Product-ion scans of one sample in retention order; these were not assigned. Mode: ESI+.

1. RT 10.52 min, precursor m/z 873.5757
{200.128, 21};{283.260, 18};{373.174, 19};{397.140, 19};{617.491, 20};{667.552, 18};{813.547, 22};{814.555, 30};{871.670, 18};{873.572, 100}

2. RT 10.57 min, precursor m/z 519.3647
{95.091, 17};{141.090, 17};{190.901, 21};{217.750, 16};{295.108, 24};{407.241, 64};{408.246, 40};{461.359, 20};{517.384, 43};{519.364, 100}

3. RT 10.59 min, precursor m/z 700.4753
{86.109, 13};{185.082, 13};{267.091, 12};{320.145, 13};{322.150, 14};{542.297, 12};{590.339, 18};{698.444, 20};{698.942, 48};{700.477, 100}

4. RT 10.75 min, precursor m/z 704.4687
{157.124, 22};{184.070, 40};{243.251, 15};{322.199, 15};{371.162, 23};{647.488, 18};{664.447, 19};{701.510, 100};{702.511, 77};{704.468, 66}

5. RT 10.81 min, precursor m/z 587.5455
{135.011, 5};{149.082, 4};{161.136, 5};{208.010, 7};{303.159, 5};{361.255, 5};{369.225, 5};{469.327, 5};{585.465, 21};{587.543, 100}

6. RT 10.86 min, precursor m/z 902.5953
{273.175, 13};{310.931, 13};{322.231, 14};{339.099, 16};{462.280, 17};{501.310, 12};{510.381, 14};{842.579, 20};{900.582, 28};{902.596, 100}

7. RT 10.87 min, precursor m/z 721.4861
{142.944, 26};{249.076, 22};{267.090, 30};{285.097, 26};{341.158, 21};{608.355, 24};{661.456, 22};{719.470, 74};{719.545, 26};{721.483, 100}

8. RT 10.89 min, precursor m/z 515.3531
{105.039, 15};{162.997, 14};{170.091, 13};{181.944, 14};{238.146, 13};{284.266, 13};{381.798, 17};{415.800, 13};{513.400, 16};{515.354, 100}

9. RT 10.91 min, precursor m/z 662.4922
{89.064, 17};{133.088, 20};{218.122, 16};{396.233, 19};{469.332, 19};{550.368, 27};{552.349, 26};{659.469, 20};{660.455, 26};{662.493, 100}

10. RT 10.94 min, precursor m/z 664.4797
{125.977, 11};{135.113, 10};{216.955, 10};{260.127, 14};{344.189, 12};{471.001, 10};{494.997, 10};{552.351, 17};{662.499, 51};{664.476, 100}

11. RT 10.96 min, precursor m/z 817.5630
{184.075, 24};{265.101, 26};{323.106, 27};{756.547, 25};{757.549, 24};{814.543, 87};{815.038, 100};{815.532, 30};{816.032, 24};{817.567, 99}

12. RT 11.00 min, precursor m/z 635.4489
{409.200, 7};{411.191, 6};{482.531, 15};{521.307, 14};{522.311, 11};{523.325, 26};{577.373, 7};{633.435, 53};{633.512, 8};{635.451, 100}

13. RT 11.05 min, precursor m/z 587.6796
{135.032, 4};{149.021, 4};{223.025, 4};{289.285, 4};{367.254, 5};{415.459, 5};{581.773, 4};{585.529, 6};{585.600, 7};{587.678, 100}

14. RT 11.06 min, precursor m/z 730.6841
{87.066, 18};{157.155, 14};{553.508, 33};{554.507, 12};{685.585, 11};{686.591, 14};{727.626, 19};{728.137, 14};{728.665, 16};{730.686, 100}

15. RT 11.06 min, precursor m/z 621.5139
{263.255, 22};{313.249, 100};{349.925, 20};{553.509, 82};{554.513, 32};{555.525, 26};{573.485, 23};{619.502, 82};{619.568, 21};{619.603, 23}

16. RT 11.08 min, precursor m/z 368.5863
{77.072, 78};{94.965, 65};{95.129, 100};{135.080, 61};{145.861, 83};{171.201, 67};{177.091, 58};{184.977, 69};{227.137, 80};{332.298, 59}

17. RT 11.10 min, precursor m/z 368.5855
{74.971, 83};{80.987, 100};{100.120, 93};{163.071, 77};{184.971, 73};{200.072, 100};{206.173, 94};{260.924, 54};{324.178, 90};{361.800, 76}

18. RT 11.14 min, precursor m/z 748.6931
{334.193, 9};{371.238, 11};{442.375, 16};{636.537, 16};{666.677, 9};{688.666, 27};{689.664, 16};{745.722, 15};{746.735, 13};{748.695, 100}

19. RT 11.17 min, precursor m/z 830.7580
{233.235, 9};{334.239, 18};{337.251, 10};{412.880, 9};{659.591, 9};{718.609, 15};{770.725, 11};{771.736, 9};{828.742, 31};{830.759, 100}

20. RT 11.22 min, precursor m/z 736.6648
{184.115, 35};{198.110, 18};{239.147, 20};{481.461, 17};{732.701, 18};{732.710, 18};{733.647, 34};{734.658, 20};{734.725, 22};{736.664, 100}

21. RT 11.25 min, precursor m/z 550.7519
{87.064, 15};{106.990, 15};{181.994, 20};{215.189, 16};{216.967, 13};{269.241, 14};{346.109, 13};{385.288, 17};{548.442, 19};{550.749, 100}

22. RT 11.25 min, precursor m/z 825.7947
{295.188, 58};{332.222, 50};{334.236, 60};{335.247, 88};{352.253, 78};{477.426, 73};{768.716, 71};{770.741, 53};{822.722, 80};{823.749, 100}

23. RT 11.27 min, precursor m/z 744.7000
{117.118, 8};{139.109, 10};{184.119, 8};{185.171, 9};{423.376, 8};{537.578, 8};{630.530, 14};{714.943, 8};{742.683, 18};{744.700, 100}

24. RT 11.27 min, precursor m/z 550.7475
{159.001, 10};{198.956, 12};{216.974, 13};{227.236, 11};{265.032, 11};{265.330, 11};{301.029, 11};{313.261, 13};{494.446, 14};{550.747, 100}

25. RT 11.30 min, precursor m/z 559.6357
{99.102, 16};{106.993, 16};{107.995, 17};{157.173, 17};{302.325, 15};{457.360, 23};{515.424, 26};{557.553, 32};{557.609, 26};{559.635, 100}

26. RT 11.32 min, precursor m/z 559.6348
{162.086, 20};{279.037, 20};{297.217, 20};{370.965, 19};{393.285, 19};{457.381, 33};{515.426, 19};{516.432, 22};{557.554, 19};{559.637, 100}

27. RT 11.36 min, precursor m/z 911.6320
{97.106, 22};{169.211, 24};{277.250, 21};{304.983, 20};{305.982, 22};{415.223, 27};{462.275, 20};{771.606, 21};{909.579, 58};{911.628, 100}

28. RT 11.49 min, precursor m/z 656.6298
{164.956, 16};{226.995, 16};{293.244, 16};{314.277, 17};{453.050, 16};{545.483, 21};{546.480, 16};{653.726, 17};{654.559, 25};{656.627, 100}

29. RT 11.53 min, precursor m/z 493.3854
{109.104, 19};{131.088, 16};{223.133, 15};{233.044, 17};{242.280, 19};{247.250, 14};{381.254, 84};{381.795, 16};{487.228, 17};{493.383, 100}

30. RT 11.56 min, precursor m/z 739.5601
{306.131, 25};{308.148, 100};{309.150, 26};{575.426, 47};{576.424, 20};{630.397, 21};{735.468, 21};{736.421, 20};{736.457, 30};{739.564, 49}

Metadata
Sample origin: Mus musculus
Acquired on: maXis
Study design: Metabolomes of organs from germ-free and specific pathogen free female mice were profiled to see how the microbiota shapes the chemistry of many body sites. Tissues were extracted with ethanol-water or methanol-water, with blanks and pooled mixes included.
Method: extraction ethanol-water (9:1); C18 positive ESI
Genotype: germ free
Extract: ethanol-water (9:1)
Sex: female
Health: healthy
Study: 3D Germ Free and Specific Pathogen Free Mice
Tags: mouse
MassIVE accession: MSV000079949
